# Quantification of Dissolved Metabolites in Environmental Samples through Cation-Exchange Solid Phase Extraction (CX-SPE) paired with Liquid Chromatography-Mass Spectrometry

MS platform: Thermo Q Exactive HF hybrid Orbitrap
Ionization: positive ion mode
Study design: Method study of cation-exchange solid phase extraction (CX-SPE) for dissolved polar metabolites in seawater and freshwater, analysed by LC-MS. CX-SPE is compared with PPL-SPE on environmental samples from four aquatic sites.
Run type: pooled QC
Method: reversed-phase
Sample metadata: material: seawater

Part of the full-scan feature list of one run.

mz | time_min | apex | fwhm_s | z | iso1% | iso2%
102.034 | 0.62 | 6.8e7 | 1 | - | - | -
110.020 | 0.62 | 1.8e7 | 2 | - | - | -
122.547 | 0.62 | 1.2e7 | 1 | - | - | -
129.040 | 0.62 | 2.7e6 | 1 | - | - | -
138.995 | 0.62 | 1.1e6 | 1 | - | - | -
109.023 | 0.62 | 1.1e6 | 2 | - | - | -
145.035 | 0.63 | 9.8e7 | 1 | 1 | 4 | 3
167.013 | 0.63 | 4.6e7 | 1 | 1 | 5 | -
120.024 | 0.63 | 3.8e7 | 2 | - | - | -
102.013 | 0.63 | 3.1e7 | 1 | - | - | -
190.979 | 0.63 | 2.2e7 | 1 | - | - | -
125.986 | 0.63 | 2.1e7 | 2 | - | - | -
176.013 | 0.63 | 1.9e7 | 1 | - | - | -
148.018 | 0.63 | 1.6e7 | 2 | 1 | 4 | 68
97.992 | 0.63 | 1.6e7 | 1 | - | - | -
180.951 | 0.63 | 1.2e7 | 2 | - | - | -
192.976 | 0.63 | 1.2e7 | 1 | - | - | -
154.990 | 0.63 | 1.1e7 | 1 | - | - | -
144.043 | 0.63 | 1.0e7 | 1 | - | - | -
182.948 | 0.63 | 1.0e7 | 2 | - | - | -
141.051 | 0.63 | 9.6e6 | 1 | - | - | -
110.009 | 0.63 | 8.3e6 | 2 | - | - | -
194.975 | 0.63 | 8.0e6 | 1 | - | - | -
217.989 | 0.63 | 7.8e6 | 2 | - | - | -
111.039 | 0.63 | 6.9e6 | 1 | - | - | -
118.065 | 0.63 | 6.6e6 | 2 | - | - | -
113.964 | 0.63 | 5.5e6 | 2 | - | - | -
208.039 | 0.63 | 5.1e6 | 1 | - | - | -
182.985 | 0.63 | 5.0e6 | 1 | - | - | -
149.953 | 0.63 | 4.5e6 | 2 | - | - | -
172.018 | 0.63 | 4.4e6 | 1 | - | - | -
196.961 | 0.63 | 4.3e6 | 5 | - | - | -
233.967 | 0.63 | 4.0e6 | 1 | - | - | -
188.062 | 0.63 | 3.2e6 | 1 | - | - | -
216.994 | 0.63 | 3.1e6 | 1 | - | - | -
262.050 | 0.63 | 2.6e6 | 1 | - | - | -
274.993 | 0.63 | 2.5e6 | 1 | - | - | -
139.988 | 0.63 | 2.2e6 | 1 | - | - | -
169.046 | 0.63 | 1.9e6 | 2 | - | - | -
257.020 | 0.63 | 1.8e6 | 1 | - | - | -
221.977 | 0.63 | 1.7e6 | 1 | - | - | -
112.018 | 0.63 | 1.7e6 | 1 | - | - | -
186.943 | 0.63 | 1.6e6 | 2 | - | - | -
283.932 | 0.63 | 1.6e6 | 1 | - | - | -
223.974 | 0.63 | 1.5e6 | 2 | - | - | -
98.512 | 0.63 | 1.4e6 | 2 | - | - | -
103.508 | 0.63 | 1.3e6 | 1 | - | - | -
259.015 | 0.63 | 1.2e6 | 1 | - | - | -
156.991 | 0.63 | 1.2e6 | 1 | - | - | -
180.575 | 0.63 | 1.2e6 | 1 | - | - | -
112.007 | 0.63 | 1.2e6 | 2 | - | - | -
305.963 | 0.63 | 1.1e6 | 1 | - | - | -
106.992 | 0.63 | 1.0e6 | 2 | - | - | -
219.987 | 0.63 | 9.8e5 | 2 | - | - | -
185.023 | 0.63 | 9.6e5 | 1 | - | - | -
103.051 | 0.63 | 9.6e5 | 1 | - | - | -
213.045 | 0.63 | 9.5e5 | 1 | - | - | -
294.931 | 0.63 | 9.4e5 | 1 | - | - | -
115.516 | 0.63 | 9.2e5 | 1 | - | - | -
171.006 | 0.63 | 8.5e5 | 1 | - | - | -
278.027 | 0.63 | 8.5e5 | 1 | - | - | -
137.988 | 0.63 | 8.2e5 | 1 | - | - | -
104.507 | 0.63 | 8.0e5 | 1 | - | - | -
296.928 | 0.63 | 7.8e5 | 1 | - | - | -
330.059 | 0.63 | 7.4e5 | 1 | - | - | -
184.986 | 0.63 | 7.1e5 | 1 | - | - | -
331.962 | 0.63 | 6.8e5 | 1 | - | - | -
165.051 | 0.63 | 6.6e5 | 1 | - | - | -
242.000 | 0.63 | 6.4e5 | 1 | - | - | -
222.554 | 0.63 | 6.3e5 | 2 | - | - | -
141.983 | 0.63 | 6.2e5 | 1 | - | - | -
196.017 | 0.63 | 6.1e5 | 1 | - | - | -
109.522 | 0.63 | 5.3e5 | 2 | - | - | -
210.058 | 0.63 | 4.9e5 | 5 | - | - | -
233.960 | 0.63 | 1.2e7 | 2 | 1 | 11 | 43
182.033 | 0.63 | 9.8e6 | 2 | 1 | 6 | 48
141.006 | 0.63 | 8.3e6 | 2 | 1 | 11 | 40
128.019 | 0.63 | 7.8e6 | 2 | - | - | -
172.956 | 0.63 | 4.8e6 | 1 | - | - | -
274.986 | 0.63 | 1.5e6 | 1 | - | - | -
184.944 | 0.63 | 1.4e6 | 2 | - | - | -
156.984 | 0.63 | 1.2e6 | 1 | - | - | -
240.927 | 0.63 | 9.4e5 | 2 | - | - | -
256.984 | 0.63 | 8.4e5 | 2 | - | - | -
255.954 | 0.63 | 7.2e5 | 2 | - | - | -
131.930 | 0.63 | 7.0e5 | 1 | - | - | -
99.980 | 0.63 | 6.7e5 | 1 | - | - | -
157.935 | 0.63 | 5.4e5 | 1 | - | - | -
270.964 | 0.63 | 5.4e5 | 2 | - | - | -
281.954 | 0.63 | 4.7e5 | 2 | - | - | -
115.958 | 0.63 | 4.5e5 | 1 | - | - | -
161.006 | 0.64 | 3.6e6 | 2 | - | - | -
159.017 | 0.64 | 2.9e6 | 1 | - | - | -
249.937 | 0.64 | 1.5e6 | 2 | - | - | -
254.987 | 0.64 | 1.5e6 | 2 | - | - | -
161.014 | 0.64 | 1.1e6 | 1 | - | - | -
276.982 | 0.64 | 8.3e5 | 1 | - | - | -
189.001 | 0.64 | 8.3e5 | 1 | - | - | -
244.958 | 0.64 | 8.2e5 | 1 | - | - | -
251.933 | 0.64 | 7.3e5 | 1 | - | - | -
